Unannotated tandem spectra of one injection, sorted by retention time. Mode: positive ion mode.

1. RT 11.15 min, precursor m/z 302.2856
201.1146:999 132.1343:515 202.1410:411 285.2845:291 183.1631:228 104.0829:164 246.2734:158 173.1608:126 228.2220:95 131.1230:93 158.1431:64 103.0913:61 155.1338:48 220.1835:44 176.1537:44 150.1125:43

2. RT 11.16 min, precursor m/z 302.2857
201.1432:999 132.0853:730 202.1266:402 104.0945:257 183.1265:216 285.2582:201 246.2510:170 131.0897:162 173.1044:125 158.1224:110 228.2226:104 103.1145:90 150.0974:69 176.1297:67 155.1973:52 220.1519:45

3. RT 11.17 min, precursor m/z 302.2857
201.1587:999 132.0865:835 202.1249:409 104.0879:288 131.1024:231 183.1336:191 246.2545:179 285.2689:155 158.1239:121 103.0936:112 173.1369:105 228.2061:99 176.1525:93 150.0791:61 220.2255:60 155.1237:48 115.0618:44

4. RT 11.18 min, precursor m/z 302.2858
201.1715:999 132.1235:949 202.1517:444 104.1018:353 183.1636:234 131.0948:224 246.2889:195 285.2205:182 158.1313:164 173.1322:130 176.1397:127 103.1413:123 150.1429:93 228.2426:82 220.2277:56 155.1972:50 219.2060:43 115.1370:41

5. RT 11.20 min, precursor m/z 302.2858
201.1249:999 132.0694:928 202.1352:430 104.0865:346 131.1300:260 183.1373:218 246.2549:194 285.2372:174 158.1481:150 173.1435:117 176.1078:114 228.2292:112 103.0943:110 150.1055:75 220.1684:55 90.0557:47 155.0860:45 284.3125:42

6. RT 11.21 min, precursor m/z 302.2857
201.1589:999 132.1043:982 202.1729:473 104.0846:320 131.0999:239 183.1591:200 285.2285:170 246.2484:159 158.1295:144 173.1074:135 103.0990:124 176.1250:103 228.2372:100 150.1047:89 220.1658:56 284.3496:55 155.1336:44 115.1015:40 141.1162:40

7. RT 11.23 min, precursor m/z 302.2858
201.1821:999 132.1061:907 202.1612:446 104.1150:288 131.1262:218 183.1424:200 246.3107:180 285.2767:165 158.1950:165 173.1126:137 103.0997:110 176.1583:109 228.2437:102 150.0959:70 284.3353:63 219.1782:49 155.1141:48 115.0997:40

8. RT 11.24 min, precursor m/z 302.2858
201.1559:999 132.0943:909 202.1359:398 104.1146:310 131.1140:237 183.1571:193 246.2766:170 285.2690:161 158.1602:131 173.1185:130 103.1064:123 176.1503:117 228.2490:94 150.1184:77 155.1159:47 220.1919:45

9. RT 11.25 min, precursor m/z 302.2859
201.1309:999 132.0967:941 202.1046:433 104.0819:325 131.0940:221 183.1243:217 246.2408:156 158.1244:132 173.1257:124 103.1060:119 176.1294:116 228.2810:112 285.2125:107 150.0966:70 284.3496:65 155.0877:49 220.1342:41

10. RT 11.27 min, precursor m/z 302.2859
132.0768:999 201.1286:976 202.1142:435 104.0850:332 131.0930:262 183.1243:226 246.2523:174 158.1228:173 103.1169:145 173.1401:134 176.1279:120 285.3065:108 150.0910:99 228.2054:94 155.1086:57 219.1486:47 220.2046:47 90.0835:42 141.1012:41

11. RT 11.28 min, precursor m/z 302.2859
132.1154:999 201.1449:902 202.1676:407 104.1164:360 131.1236:262 183.1313:187 158.1352:168 173.1116:133 103.1186:132 176.1523:122 284.3367:81 150.1076:76 228.2375:70 285.3269:60 155.1168:50 220.2669:40

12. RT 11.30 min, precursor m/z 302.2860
132.0919:999 201.1319:816 104.0897:330 202.1303:329 131.1125:252 183.1541:169 158.1463:156 103.0914:122 176.1404:119 173.0939:101 150.1057:85 228.2459:80 285.2749:40

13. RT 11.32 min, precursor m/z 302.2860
132.1024:999 201.1909:813 202.1517:393 104.0975:317 131.1204:271 183.1814:184 158.1774:158 103.1138:140 284.3539:126 176.1795:114 173.1548:114 228.2624:84 150.1628:80

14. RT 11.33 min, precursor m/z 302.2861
132.1075:999 201.1600:866 202.1521:356 104.0806:340 131.1259:224 183.1443:187 246.2639:154 158.1817:132 103.1062:120 176.1510:113 173.1717:102 228.2467:93 150.1235:91 258.2264:55 214.2330:42 220.2285:42

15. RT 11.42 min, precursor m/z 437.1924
303.2130:999 419.4303:107 407.2415:94 391.1806:48 304.2138:46 405.2546:44 377.2556:43

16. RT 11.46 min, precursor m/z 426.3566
367.3500:999 283.2979:379 247.2800:362 269.2673:326 297.2975:312 255.2203:302 311.3426:290 241.2160:160 157.0986:115 227.2112:114 325.3377:108 163.1857:102 149.1610:93 177.1850:90 181.1916:90 195.1949:89 135.1477:75 191.1944:71 167.1661:70 209.2312:68 153.1676:62 213.1721:52 139.1320:52 144.1541:44 408.4502:41

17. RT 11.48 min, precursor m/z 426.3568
367.3262:999 283.2737:433 269.2525:332 297.3274:325 311.3108:319 255.2224:268 241.2081:162 157.0778:129 325.3586:111 227.1310:101 167.1444:90 163.1828:88 181.1784:85 177.1575:77 135.1640:72 195.1925:71 209.2109:60 191.1745:59 213.1093:53 358.4335:51 139.1219:43 408.4532:42 313.3799:41

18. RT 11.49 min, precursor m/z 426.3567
367.3682:999 283.2714:375 297.2978:328 269.2698:275 311.3390:268 255.2290:239 241.2142:144 157.0864:123 227.1806:113 181.1878:100 325.3279:87 167.1936:79 195.1663:75 177.1896:71 135.1406:70 149.1313:68 153.1643:62 209.2182:56 139.1482:48 191.2023:48 408.3885:48 144.1250:44 213.1515:42

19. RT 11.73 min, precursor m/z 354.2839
103.0917:999 175.0781:837 337.3094:201

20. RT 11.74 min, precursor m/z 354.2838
103.1030:999 175.1057:848 337.1792:234

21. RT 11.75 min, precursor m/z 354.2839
103.0976:999 175.1302:867 337.3171:211

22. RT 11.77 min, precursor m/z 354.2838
103.0911:999 175.0880:863 337.2104:242

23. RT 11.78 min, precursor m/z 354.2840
103.0946:999 175.1107:863 337.3119:230

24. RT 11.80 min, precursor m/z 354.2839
103.1152:999 175.1160:899 337.2251:265

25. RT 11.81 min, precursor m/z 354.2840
103.0943:999 175.0737:907 337.3413:217 336.7119:67

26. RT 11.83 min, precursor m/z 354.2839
103.1251:999 175.1354:917 337.3731:221

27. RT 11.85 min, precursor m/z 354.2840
103.0926:999 175.1270:893 337.3192:217

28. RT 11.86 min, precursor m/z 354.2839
103.0980:999 175.0911:844 337.2877:242

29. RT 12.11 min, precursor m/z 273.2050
161.0852:999 143.0888:804 241.2045:181 129.1038:79 227.2353:46 228.2190:44

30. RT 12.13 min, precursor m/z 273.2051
161.0878:999 143.0684:723 241.1538:192 129.1530:65 229.1656:54 228.2563:48 230.2534:45

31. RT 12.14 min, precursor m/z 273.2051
161.0830:999 143.0892:732 241.1942:173 229.1733:62 230.2673:60 129.1373:60 215.2000:42 228.1625:41

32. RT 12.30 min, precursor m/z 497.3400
478.6691:999 479.5584:487

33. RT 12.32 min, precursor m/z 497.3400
478.6677:999 479.4051:356

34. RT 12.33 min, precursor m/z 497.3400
479.4243:999 184.1135:959 185.0914:85

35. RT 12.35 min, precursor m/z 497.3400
479.3743:999 185.0727:102 479.9768:57

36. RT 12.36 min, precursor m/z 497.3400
184.0913:999 479.4085:859 185.0568:76

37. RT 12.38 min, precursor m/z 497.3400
479.3654:999 184.1092:887 185.1006:76

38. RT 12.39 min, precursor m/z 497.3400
478.4141:999 479.3592:656 184.0948:470 185.0877:51

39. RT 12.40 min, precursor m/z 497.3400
479.3605:999 184.1100:711 185.0707:73

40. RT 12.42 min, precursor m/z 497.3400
478.6609:999 184.1321:270 479.4396:260

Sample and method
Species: Homo sapiens
Instrument: LTQ Orbitrap Velos (Thermo Scientific)
Sample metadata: material: maternal plasma
Project: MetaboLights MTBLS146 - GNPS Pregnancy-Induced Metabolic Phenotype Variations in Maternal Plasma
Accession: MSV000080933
